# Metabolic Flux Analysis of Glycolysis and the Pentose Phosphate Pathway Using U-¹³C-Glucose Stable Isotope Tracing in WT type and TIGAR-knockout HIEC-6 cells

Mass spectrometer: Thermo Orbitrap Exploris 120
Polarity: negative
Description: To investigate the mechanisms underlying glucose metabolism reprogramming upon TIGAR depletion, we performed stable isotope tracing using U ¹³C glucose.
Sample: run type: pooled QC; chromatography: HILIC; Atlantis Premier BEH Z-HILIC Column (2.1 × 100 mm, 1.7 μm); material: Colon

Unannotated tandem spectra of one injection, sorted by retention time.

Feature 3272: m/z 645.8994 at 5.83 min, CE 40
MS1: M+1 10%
78.959	2
201.071	50
202.079	100
203.087	99
219.082	4
318.879	3

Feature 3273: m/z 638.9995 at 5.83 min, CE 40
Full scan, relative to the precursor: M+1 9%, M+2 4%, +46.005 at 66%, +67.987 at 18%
78.959	6
198.918	3
201.071	47
202.079	90
203.087	100
219.083	3
311.979	3

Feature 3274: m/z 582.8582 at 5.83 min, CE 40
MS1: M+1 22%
201.071	55
202.079	96
202.978	3
203.087	100
233.854	5
335.803	5
353.812	8

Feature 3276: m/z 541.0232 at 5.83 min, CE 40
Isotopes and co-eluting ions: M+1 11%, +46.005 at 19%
78.959	15
198.918	5
201.071	54
202.079	99
202.977	3
203.087	100
210.029	3
219.082	3

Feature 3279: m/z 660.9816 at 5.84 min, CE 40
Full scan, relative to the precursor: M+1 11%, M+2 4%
78.959	4
201.072	55
202.079	94
202.979	3
203.087	100
300.865	3
318.877	3

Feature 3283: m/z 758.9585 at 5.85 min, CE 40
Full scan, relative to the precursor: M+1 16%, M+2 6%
201.071	49
202.079	90
203.087	100
219.082	4

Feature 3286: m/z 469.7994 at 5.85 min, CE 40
68.928	2
78.959	4
97.085	3
100.955	2
201.071	51
202.079	93
202.978	4
203.053	3
203.087	100
233.854	29
273.849	3
335.801	26
353.811	32
371.825	4
415.763	2
433.781	3

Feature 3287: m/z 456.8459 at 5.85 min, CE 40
78.959	19
96.970	30
198.918	4
201.071	47
202.031	2
202.079	100
203.087	96
216.929	6
270.095	3
300.866	5
318.878	3
340.856	3
402.816	6
420.824	5
428.526	2

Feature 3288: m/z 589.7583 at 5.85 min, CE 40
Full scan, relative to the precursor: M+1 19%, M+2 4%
78.959	4
108.971	3
201.072	53
202.054	4
202.079	90
202.980	4
203.087	100
227.896	2
233.855	4
258.962	2
268.166	2
335.803	4
375.796	13
430.661	3
437.749	6
455.761	10
473.771	6

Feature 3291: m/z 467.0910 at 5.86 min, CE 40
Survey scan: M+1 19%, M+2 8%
74.025	3
78.959	11
99.057	5
116.984	2
125.871	3
128.036	15
143.047	11
162.023	3
175.021	3
180.907	3
201.072	58
202.079	99
203.051	3
203.087	100
219.083	4
241.961	7
272.089	4
302.852	2
304.061	16
306.078	7

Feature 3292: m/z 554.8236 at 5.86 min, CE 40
78.959	5
96.970	4
154.900	2
201.072	48
202.053	2
202.079	87
202.977	3
203.087	100
222.934	2
400.914	2
402.805	3
420.819	4
457.713	2

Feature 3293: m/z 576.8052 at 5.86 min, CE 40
78.959	8
201.071	52
202.079	81
202.103	4
203.052	3
203.087	100
253.758	3
306.318	3
326.771	2
442.809	3
492.036	2

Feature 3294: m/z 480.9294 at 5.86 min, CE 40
77.987	3
78.959	10
96.970	10
106.950	2
111.859	3
198.918	4
201.072	60
202.079	100
203.052	3
203.087	100
216.803	2
219.083	4
360.973	6
401.346	3
403.208	3

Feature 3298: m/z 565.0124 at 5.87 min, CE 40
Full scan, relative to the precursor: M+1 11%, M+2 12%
62.888	3
78.959	29
146.047	2
158.926	3
201.072	49
202.079	97
203.087	100
323.030	4
445.053	15
467.036	7

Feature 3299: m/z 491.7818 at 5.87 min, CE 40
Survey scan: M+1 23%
78.959	4
201.071	56
202.028	3
202.079	100
203.087	98
233.854	3
297.145	3
339.905	2
375.795	10
437.752	4
455.759	5

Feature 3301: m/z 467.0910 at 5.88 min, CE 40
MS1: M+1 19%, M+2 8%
78.959	3
128.036	3
143.048	4
201.072	44
202.079	100
203.087	97
284.140	3
304.060	3
305.064	3
435.872	3

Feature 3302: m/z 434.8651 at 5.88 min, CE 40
78.959	15
96.970	11
100.108	3
201.072	54
202.055	3
202.079	100
202.977	3
203.087	95
216.930	4
226.128	3
300.861	5
318.872	5
416.761	3

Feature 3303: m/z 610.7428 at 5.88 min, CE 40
78.959	4
79.961	2
180.208	2
201.071	47
202.079	92
203.087	100
477.745	5
495.751	4

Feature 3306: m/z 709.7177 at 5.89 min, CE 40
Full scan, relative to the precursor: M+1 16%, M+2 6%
96.970	3
201.071	46
202.079	100
203.087	100
495.746	3

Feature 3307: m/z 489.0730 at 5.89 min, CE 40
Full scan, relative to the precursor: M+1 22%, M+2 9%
69.964	2
201.071	51
202.079	90
203.087	100
269.947	2
294.069	3
328.060	4
374.738	2

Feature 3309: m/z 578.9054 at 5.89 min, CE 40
78.959	7
96.970	4
122.973	2
201.072	50
202.079	97
203.087	100
393.833	3
481.713	3
529.909	3

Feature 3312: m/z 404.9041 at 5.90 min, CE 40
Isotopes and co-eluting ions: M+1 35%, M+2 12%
78.960	2
116.929	2
201.071	51
202.079	92
203.087	100
219.081	3
244.830	5
259.819	2

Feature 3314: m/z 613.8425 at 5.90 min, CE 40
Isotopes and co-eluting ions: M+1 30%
78.959	3
201.071	50
202.079	96
203.087	100
219.082	4
233.853	3
335.802	4
526.332	2

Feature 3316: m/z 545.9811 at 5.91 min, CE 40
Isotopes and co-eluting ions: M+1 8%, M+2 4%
78.959	6
201.071	55
202.079	98
202.978	3
203.030	3
203.087	100
219.082	4
346.056	3
426.025	2
448.004	3

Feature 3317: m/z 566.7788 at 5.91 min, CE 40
78.959	3
79.996	2
201.071	54
202.079	95
202.978	2
203.087	100
219.083	4

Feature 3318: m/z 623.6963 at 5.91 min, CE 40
201.071	57
202.079	91
202.103	4
203.053	2
203.087	100
490.701	3

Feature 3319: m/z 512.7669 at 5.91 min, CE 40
78.959	4
201.071	60
202.079	86
202.979	2
203.087	100
219.084	3
477.742	2

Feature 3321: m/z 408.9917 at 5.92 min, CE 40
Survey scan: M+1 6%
72.039	2
78.959	5
96.970	15
201.035	3
201.071	47
202.079	100
203.034	3
203.087	97
219.082	2
289.034	6

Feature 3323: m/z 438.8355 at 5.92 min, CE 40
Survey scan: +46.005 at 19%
78.959	6
201.071	52
202.079	100
203.087	97
219.081	3

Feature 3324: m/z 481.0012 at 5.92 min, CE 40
78.959	7
96.970	8
201.071	52
202.079	96
203.087	100
219.082	3
232.953	2
264.926	2
360.972	5
423.349	2

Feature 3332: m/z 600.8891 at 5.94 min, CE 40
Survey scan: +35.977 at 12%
78.959	3
96.970	3
201.072	46
202.079	93
202.979	3
203.087	100
219.082	5

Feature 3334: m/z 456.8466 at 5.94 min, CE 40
78.959	7
96.970	5
201.071	50
202.079	92
203.087	100
219.082	5
300.867	2
318.877	2
402.812	2

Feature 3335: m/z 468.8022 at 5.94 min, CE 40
78.960	2
201.072	53
202.079	89
202.978	2
203.087	100
219.083	2
233.854	8
335.802	8
353.814	5

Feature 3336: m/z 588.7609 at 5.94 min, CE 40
78.959	2
201.072	51
202.079	88
202.977	2
203.087	100
219.081	3
335.800	2
375.794	2

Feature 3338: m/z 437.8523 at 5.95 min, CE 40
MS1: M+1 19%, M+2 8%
78.959	4
201.072	44
202.079	91
203.087	100
219.083	3
313.839	2
355.849	3

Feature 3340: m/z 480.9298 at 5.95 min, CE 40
78.960	5
96.970	4
201.072	51
202.079	87
202.978	3
203.087	100
219.082	3
264.927	5

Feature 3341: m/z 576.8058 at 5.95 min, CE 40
78.959	4
201.071	56
202.079	88
203.087	100
219.081	3

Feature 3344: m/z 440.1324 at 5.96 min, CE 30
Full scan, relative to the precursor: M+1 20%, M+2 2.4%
175.051	7
201.050	3
201.072	53
202.079	97
202.978	3
203.087	100
219.082	4
311.091	9
396.145	5
440.133	25

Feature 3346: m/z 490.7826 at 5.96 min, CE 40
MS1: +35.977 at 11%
201.071	62
202.079	94
202.978	2
203.087	100
219.082	3
375.795	3

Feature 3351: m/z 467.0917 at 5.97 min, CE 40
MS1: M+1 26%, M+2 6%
201.071	52
202.079	92
203.087	100
219.082	3

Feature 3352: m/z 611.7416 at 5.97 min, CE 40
201.071	52
201.096	3
202.079	96
203.087	100
219.082	4

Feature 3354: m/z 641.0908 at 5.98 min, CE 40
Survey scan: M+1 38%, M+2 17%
79.907	2
94.997	3
201.071	47
202.079	94
202.978	4
203.087	100
290.775	3
298.823	3
383.455	3
461.445	3

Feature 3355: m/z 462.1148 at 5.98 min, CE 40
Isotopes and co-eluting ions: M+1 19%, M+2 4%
65.080	3
72.099	3
72.104	3
201.072	53
202.079	100
203.087	100
219.084	5
224.095	4
236.154	3
289.085	4
333.071	4
444.104	4
462.117	9

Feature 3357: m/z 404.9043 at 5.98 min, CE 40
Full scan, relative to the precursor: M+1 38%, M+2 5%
67.031	3
72.988	2
78.960	4
94.986	3
201.072	53
202.079	93
203.087	100
244.830	6
250.080	3

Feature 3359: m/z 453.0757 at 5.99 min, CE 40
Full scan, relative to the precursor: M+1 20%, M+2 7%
51.067	3
80.888	2
116.929	3
128.036	5
143.046	4
201.071	56
202.079	96
203.087	100
269.825	3
272.088	5
304.060	9

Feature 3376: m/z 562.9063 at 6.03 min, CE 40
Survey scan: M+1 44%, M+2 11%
201.071	58
202.079	92
202.103	4
202.978	3
203.087	100
219.081	2

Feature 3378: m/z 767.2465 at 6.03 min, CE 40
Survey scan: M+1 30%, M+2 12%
201.072	48
202.079	92
202.103	4
202.978	2
203.052	3
203.087	100
219.082	4
260.214	2
726.563	2
758.559	2

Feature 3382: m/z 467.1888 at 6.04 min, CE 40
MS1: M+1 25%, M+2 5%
59.014	6
201.071	51
202.079	88
202.978	2
203.087	100
219.083	3

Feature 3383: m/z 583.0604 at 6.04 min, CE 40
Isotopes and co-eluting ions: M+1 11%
78.959	4
96.970	4
201.071	43
202.079	86
203.051	3
203.087	100
362.764	3

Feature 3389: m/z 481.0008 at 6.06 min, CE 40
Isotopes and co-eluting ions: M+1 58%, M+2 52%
59.014	2
78.959	3
122.888	4
157.883	2
184.933	2
201.072	42
202.056	2
202.079	92
202.978	2
203.087	100
216.974	3
219.082	3
232.955	4
264.926	10
361.996	4

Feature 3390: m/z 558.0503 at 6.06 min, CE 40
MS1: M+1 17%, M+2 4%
78.959	7
201.071	51
201.096	2
202.079	87
202.977	3
203.087	100
219.082	3
558.052	6

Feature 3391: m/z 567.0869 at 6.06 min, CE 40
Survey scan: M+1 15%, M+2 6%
78.959	3
201.072	54
202.053	2
202.079	92
203.087	100
219.083	2
280.923	2
484.396	2

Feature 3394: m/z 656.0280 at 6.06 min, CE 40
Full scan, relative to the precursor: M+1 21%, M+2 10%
78.959	4
201.072	43
202.079	91
203.087	100

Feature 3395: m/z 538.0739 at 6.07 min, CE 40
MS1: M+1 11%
75.877	3
78.959	7
201.072	53
202.079	100
203.087	91
298.176	3

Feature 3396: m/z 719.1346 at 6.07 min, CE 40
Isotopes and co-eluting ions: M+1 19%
53.961	3
62.958	3
92.982	3
102.072	3
174.179	3
201.071	53
202.079	93
203.051	3
203.087	100
258.917	3
490.948	4

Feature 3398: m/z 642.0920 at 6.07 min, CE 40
94.997	5
142.848	3
195.205	3
201.072	49
202.079	100
202.979	3
203.087	99
320.806	3
426.266	3
574.483	3

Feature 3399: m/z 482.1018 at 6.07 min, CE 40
59.014	7
78.959	6
158.925	4
201.072	54
202.079	92
203.087	100
233.954	7
265.928	3
272.089	3
304.063	4
306.077	6
316.989	4
360.980	12
362.993	3
388.032	3
454.663	3

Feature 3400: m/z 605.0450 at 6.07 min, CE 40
59.014	3
74.919	3
78.959	6
201.071	50
202.079	100
203.051	4
203.087	90
219.083	4

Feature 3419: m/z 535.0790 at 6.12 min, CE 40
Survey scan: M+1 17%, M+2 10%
167.044	3
201.071	53
202.053	3
202.079	90
203.052	2
203.087	100
219.083	3
236.068	3
326.043	6
532.186	2
535.082	4

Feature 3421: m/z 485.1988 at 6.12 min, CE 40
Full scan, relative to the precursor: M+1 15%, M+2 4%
201.072	59
202.079	95
202.979	3
203.087	100
219.082	3
335.768	2
485.198	5
